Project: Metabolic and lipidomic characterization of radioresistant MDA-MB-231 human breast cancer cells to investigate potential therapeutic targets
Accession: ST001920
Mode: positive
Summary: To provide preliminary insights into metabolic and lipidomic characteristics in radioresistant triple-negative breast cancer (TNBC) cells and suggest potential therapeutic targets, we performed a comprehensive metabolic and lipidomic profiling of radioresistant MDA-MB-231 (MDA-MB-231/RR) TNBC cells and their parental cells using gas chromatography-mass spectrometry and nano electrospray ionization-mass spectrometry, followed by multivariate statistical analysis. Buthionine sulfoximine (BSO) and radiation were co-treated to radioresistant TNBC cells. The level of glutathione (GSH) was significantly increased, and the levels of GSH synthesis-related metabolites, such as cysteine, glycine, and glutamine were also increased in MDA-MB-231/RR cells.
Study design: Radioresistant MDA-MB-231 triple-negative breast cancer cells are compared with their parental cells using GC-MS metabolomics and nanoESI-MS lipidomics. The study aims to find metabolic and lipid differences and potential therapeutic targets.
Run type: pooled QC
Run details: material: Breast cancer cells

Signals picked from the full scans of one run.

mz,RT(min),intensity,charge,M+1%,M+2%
797.5,1.59,2.5e4,-,-,-
795.6,1.59,2.4e4,-,-,-
748.5,1.59,2.3e4,1,56,-
707.8,1.59,2.3e4,-,-,-
782.2,1.59,2.1e4,-,-,-
849.4,1.59,2.0e4,-,-,-
769.4,1.59,1.9e4,-,-,-
774.6,1.60,2.9e4,-,-,-
817.0,1.60,2.8e4,-,-,-
811.5,1.60,2.4e4,-,-,-
831.6,1.60,2.0e4,-,-,-
719.5,1.60,2.0e4,-,-,-
784.5,1.60,3.7e4,-,-,-
591.3,1.60,1.9e4,-,-,-
1040.8,1.60,1.8e4,-,-,-
707.5,1.60,1.8e4,-,-,-
822.8,1.60,3.1e4,1,74,-
626.9,1.60,2.7e4,-,-,-
748.7,1.60,2.6e4,-,-,-
577.2,1.60,2.6e4,-,-,-
706.5,1.60,2.4e4,-,-,-
776.5,1.60,2.0e4,1,74,-
523.3,1.60,1.9e4,-,-,-
687.7,1.60,1.8e4,-,-,-
835.0,1.60,3.0e4,1,49,-
768.4,1.60,3.0e4,1,38,-
625.0,1.60,2.6e4,-,-,-
1034.6,1.60,2.2e4,-,-,-
625.6,1.60,2.2e4,-,-,-
823.5,1.60,2.0e4,-,-,-
1155.3,1.60,2.0e4,-,-,-
1069.7,1.60,1.9e4,-,-,-
825.1,1.60,2.6e4,-,-,-
783.7,1.61,2.6e4,-,-,-
897.0,1.61,2.0e4,-,-,-
680.0,1.61,1.9e4,-,-,-
746.5,1.61,3.6e4,1,46,-
824.3,1.61,2.3e4,-,-,-
1056.6,1.61,2.1e4,-,-,-
792.1,1.61,2.3e4,-,-,-
614.6,1.61,2.2e4,-,-,-
812.2,1.61,2.1e4,-,-,-
684.2,1.61,2.1e4,-,-,-
796.1,1.61,1.9e4,-,-,-
718.4,1.61,2.8e4,-,-,-
612.0,1.61,2.6e4,-,-,-
1008.8,1.61,2.5e4,-,-,-
610.0,1.61,3.1e4,-,-,-
799.5,1.61,2.5e4,-,-,-
1014.6,1.61,2.5e4,-,-,-
641.7,1.61,2.1e4,-,-,-
564.4,1.61,2.1e4,-,-,-
504.6,1.61,1.9e4,-,-,-
828.5,1.61,1.9e4,-,-,-
832.8,1.62,3.1e4,-,-,-
626.4,1.62,2.6e4,-,-,-
1037.2,1.62,2.5e4,-,-,-
1034.3,1.62,1.9e4,-,-,-
703.5,1.62,2.9e4,-,-,-
782.7,1.62,2.7e4,-,-,-
808.6,1.62,2.6e4,-,-,-
832.1,1.62,2.6e4,-,-,-
562.6,1.62,2.4e4,-,-,-
944.0,1.62,2.3e4,-,-,-
591.9,1.62,2.1e4,-,-,-
782.6,1.62,3.4e4,-,-,-
592.9,1.62,3.1e4,-,-,-
734.3,1.62,2.7e4,-,-,-
770.5,1.62,2.1e4,-,-,-
791.3,1.62,2.0e4,-,-,-
734.5,1.62,3.4e4,-,-,-
895.6,1.62,3.1e4,-,-,-
578.0,1.62,3.0e4,-,-,-
816.5,1.62,3.0e4,-,-,-
609.8,1.62,2.9e4,-,-,-
823.0,1.62,2.8e4,-,-,-
565.0,1.62,2.3e4,-,-,-
616.2,1.62,2.2e4,-,-,-
522.9,1.62,1.9e4,-,-,-
629.1,1.62,1.8e4,-,-,-
796.5,1.63,2.8e4,-,-,-
1015.3,1.63,2.4e4,-,-,-
680.0,1.63,2.0e4,-,-,-
759.6,1.63,3.4e4,-,-,-
791.1,1.63,2.2e4,-,-,-
608.1,1.63,2.1e4,-,-,-
522.6,1.63,2.0e4,-,-,-
817.3,1.63,3.6e4,-,-,-
1037.3,1.63,2.7e4,-,-,-
808.6,1.63,2.4e4,-,-,-
774.3,1.63,2.1e4,-,-,-
805.9,1.63,2.0e4,-,-,-
599.6,1.63,1.8e4,-,-,-
579.1,1.63,3.6e4,-,-,-
532.2,1.63,3.3e4,-,-,-
797.9,1.63,2.1e4,-,-,-
692.5,1.63,1.9e4,-,-,-
840.5,1.63,1.9e4,-,-,-
613.1,1.63,2.4e4,-,-,-
630.9,1.63,2.3e4,-,-,-
